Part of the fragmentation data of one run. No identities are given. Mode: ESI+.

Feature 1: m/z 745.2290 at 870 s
433.085,0.02
551.217,0.03
607.272,0.10
607.437,0.03
608.265,0.09
609.390,0.04
616.383,0.03
663.388,1.00
664.335,0.50
665.372,0.12
666.332,0.03
725.407,0.03

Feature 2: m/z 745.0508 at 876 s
607.290,0.05
609.240,0.04
610.241,0.02
662.554,0.02
662.964,0.07
663.393,0.70
663.734,0.05
664.366,1.00
665.412,0.23
666.288,0.03
675.424,0.25
676.286,0.11
717.552,0.02

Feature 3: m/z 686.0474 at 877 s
197.022,0.38
378.927,0.18
426.022,0.47
431.147,0.49
433.116,0.65
440.841,1.00
475.427,0.26
489.194,0.88
515.148,0.43
515.495,0.65
516.286,0.69
520.895,0.21
571.396,0.33
601.434,0.05
603.240,0.38
603.470,0.17
604.303,0.69
605.297,0.11
616.147,0.45
652.927,0.31
653.309,0.63
653.676,0.10
683.470,0.32

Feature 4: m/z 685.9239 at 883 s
273.022,0.43
309.116,0.17
327.960,0.53
403.895,0.13
405.210,0.60
427.020,0.20
428.240,0.25
432.044,0.03
479.017,0.09
513.178,0.36
515.117,0.33
515.417,0.11
582.273,0.69
603.306,0.11
605.272,0.58
617.330,0.08
618.364,0.11
641.209,0.30
641.405,0.19
643.242,0.18
667.460,0.63
684.264,1.00

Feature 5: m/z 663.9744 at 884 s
495.125,0.17
496.065,0.12
551.187,0.60
551.699,0.03
552.201,0.28
553.150,0.06
607.303,1.00
607.899,0.03
608.280,0.25
609.300,0.06

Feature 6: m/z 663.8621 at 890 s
280.835,0.03
440.179,0.03
461.303,0.04
495.020,0.12
497.085,0.03
551.154,0.42
552.179,0.23
553.168,0.05
554.151,0.04
580.365,0.04
581.272,0.03
607.294,1.00
607.734,0.03
608.263,0.30
608.525,0.06
609.361,0.08
661.429,0.03

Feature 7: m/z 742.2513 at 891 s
551.262,0.03
552.178,0.02
607.373,0.13
608.242,0.12
608.454,0.03
615.307,0.06
663.359,1.00
664.340,0.31
664.803,0.03
675.378,0.05

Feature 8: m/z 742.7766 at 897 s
336.209,0.06
362.115,0.03
431.022,0.05
447.053,0.04
459.264,0.02
464.085,0.03
529.179,0.03
553.240,0.05
559.178,0.04
600.460,0.06
607.084,0.02
607.332,0.07
608.165,0.06
608.390,0.03
615.350,0.23
616.303,0.07
656.397,0.03
663.359,1.00
663.647,0.04
664.124,0.05
664.376,0.30
665.383,0.11
667.335,0.08
675.329,0.04
675.515,0.04
708.397,0.03

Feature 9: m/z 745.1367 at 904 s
324.990,0.13
354.976,0.12
356.145,0.05
364.895,0.06
389.021,0.05
393.054,0.04
461.021,0.05
463.146,1.00
464.032,0.58
468.080,0.03
487.115,0.05
490.188,0.13
516.242,0.10
541.084,0.31
573.304,0.04
600.239,0.26
603.334,0.10
604.427,0.09
608.335,0.06
615.242,0.17
616.116,0.33
617.334,0.06
620.244,0.04
660.957,0.02
661.335,0.10
661.951,0.13
663.553,0.12
663.960,0.21
664.251,0.32
665.210,0.13
666.397,0.16
675.455,0.04
677.407,0.04
697.366,0.09
727.458,0.06
743.428,0.14

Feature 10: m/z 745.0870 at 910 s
367.929,0.26
393.271,0.17
433.115,0.17
446.897,0.12
447.120,0.19
449.147,0.20
455.056,0.26
462.967,0.97
466.771,0.29
469.801,0.12
500.147,0.64
504.240,0.08
517.188,0.27
529.146,0.09
550.522,0.31
572.274,0.58
572.438,0.08
600.499,0.34
603.543,0.16
606.303,0.15
608.180,0.10
608.394,0.15
614.397,0.25
616.364,0.15
619.458,0.08
663.198,0.03
663.615,0.20
664.398,1.00
667.339,0.73
675.272,0.12
676.567,0.06
727.335,0.22
727.589,0.31
728.490,0.26
743.549,0.58

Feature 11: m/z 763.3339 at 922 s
252.053,0.03
413.112,0.29
414.204,0.08
510.053,0.03
527.744,0.03
529.223,0.84
530.239,0.37
531.214,0.11
543.218,0.07
545.168,0.05
545.518,0.03
546.584,0.03
546.845,0.11
547.238,0.26
547.836,0.05
548.204,0.34
548.330,0.07
549.379,0.05
550.644,0.08
561.262,0.07
634.834,0.06
680.496,0.07
680.679,0.11
681.350,1.00
681.810,0.06
682.050,0.16
682.415,0.55
683.286,0.10
684.367,0.05
696.335,0.03
732.303,0.04
742.085,0.07
757.584,0.04
758.329,0.03
760.459,0.08
760.763,0.10

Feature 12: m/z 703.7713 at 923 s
313.053,0.20
329.016,0.10
388.980,0.93
389.127,0.10
389.676,0.04
389.959,0.04
391.017,0.30
418.900,0.89
420.021,0.10
424.924,0.05
451.092,0.15
490.084,0.20
491.116,0.14
503.174,0.45
503.993,0.11
519.179,0.21
531.269,0.02
539.178,0.18
544.241,0.12
559.459,0.72
563.178,0.44
569.271,1.00
570.181,0.22
570.422,0.23
571.242,0.19
576.335,0.15
577.428,0.19
587.365,0.20
591.361,0.03
617.146,0.09
621.553,0.17
622.464,0.24
631.364,0.03
685.496,0.61
686.774,0.20
687.802,0.10

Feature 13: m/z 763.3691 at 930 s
323.085,0.09
327.116,0.17
391.083,0.10
410.147,0.18
413.177,0.08
414.167,1.00
447.271,0.07
467.303,0.26
468.179,0.41
469.303,0.26
484.240,0.16
502.208,0.10
505.263,0.21
529.242,0.18
547.991,0.34
548.286,0.12
582.308,0.18
601.147,0.31
606.366,0.10
621.308,0.24
621.422,0.11
622.377,0.35
623.420,0.48
643.469,0.76
660.555,0.27
674.210,0.70
675.177,0.07
678.211,0.35
679.404,0.42
679.554,0.28
680.435,0.23
683.400,0.50
688.459,0.10
700.334,0.14
729.241,0.40
743.314,0.33

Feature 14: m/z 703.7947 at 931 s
323.022,0.35
388.883,0.66
405.114,0.09
422.020,0.07
432.928,0.13
445.178,0.22
448.051,0.09
477.183,0.11
489.083,0.08
491.084,0.28
507.304,0.08
530.259,0.11
530.528,0.13
531.304,0.19
538.396,0.08
545.240,0.18
563.397,0.15
564.443,0.22
572.193,0.14
620.459,0.34
621.239,1.00
621.534,0.40
622.367,0.74
623.389,0.51
631.241,0.08
645.346,0.18
658.428,0.07
659.272,0.08
664.836,0.12
668.522,0.09
674.302,0.16
702.272,0.15

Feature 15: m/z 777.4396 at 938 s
306.865,0.11
358.428,0.54
362.959,0.07
418.771,0.41
419.008,0.09
430.959,0.45
447.960,0.42
460.897,0.96
474.990,0.39
476.115,0.16
479.240,0.12
481.053,0.21
494.365,0.17
496.116,0.23
517.301,0.10
595.523,0.11
603.304,0.36
616.521,0.26
618.303,0.31
631.367,0.29
635.428,0.18
645.522,0.13
659.459,0.14
695.241,0.34
696.278,0.51
697.426,0.13
715.459,0.19
719.508,1.00
720.491,0.07
734.448,0.03
735.423,0.06
737.552,0.10
758.528,0.42
759.397,0.40
775.460,0.30

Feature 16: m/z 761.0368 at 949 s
491.147,0.03
544.334,0.02
545.335,0.05
546.740,0.03
549.277,0.03
561.178,0.11
562.172,0.02
650.396,0.02
673.209,0.04
680.750,0.03
680.972,0.09
681.382,1.00
682.393,0.42
683.177,0.03
683.430,0.04
759.509,0.05

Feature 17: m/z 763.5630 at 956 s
228.990,0.24
250.990,0.14
374.989,0.11
498.366,0.15
549.054,0.18
561.115,0.20
617.520,0.09
621.378,1.00
633.335,0.13
645.428,0.15
681.279,0.38
681.476,0.13
682.279,0.74
683.246,0.61
683.402,0.42
684.399,0.23
719.429,0.24
720.439,0.54

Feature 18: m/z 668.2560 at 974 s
435.928,0.02
480.151,0.07
509.084,0.03
565.119,0.03
586.317,0.51
587.312,1.00
588.279,0.22
588.510,0.05
597.132,0.05
613.553,0.03
623.715,0.03

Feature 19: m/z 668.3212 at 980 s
315.066,0.15
375.173,0.04
457.083,0.12
463.084,0.37
496.148,0.19
510.989,0.09
513.178,0.44
586.296,1.00
587.116,0.27
587.396,0.75
588.178,0.20
588.376,0.06
589.271,0.11
597.207,0.48
599.458,0.10
607.271,0.16

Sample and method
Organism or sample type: Fungi
Acquired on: amaZon X
Preparation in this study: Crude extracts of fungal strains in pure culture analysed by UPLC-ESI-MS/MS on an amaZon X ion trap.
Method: UPLC-ESI-MS/MS, amaZon X
Setting: root endosphere isolate
Material: crude extract of pure fungal culture
Project: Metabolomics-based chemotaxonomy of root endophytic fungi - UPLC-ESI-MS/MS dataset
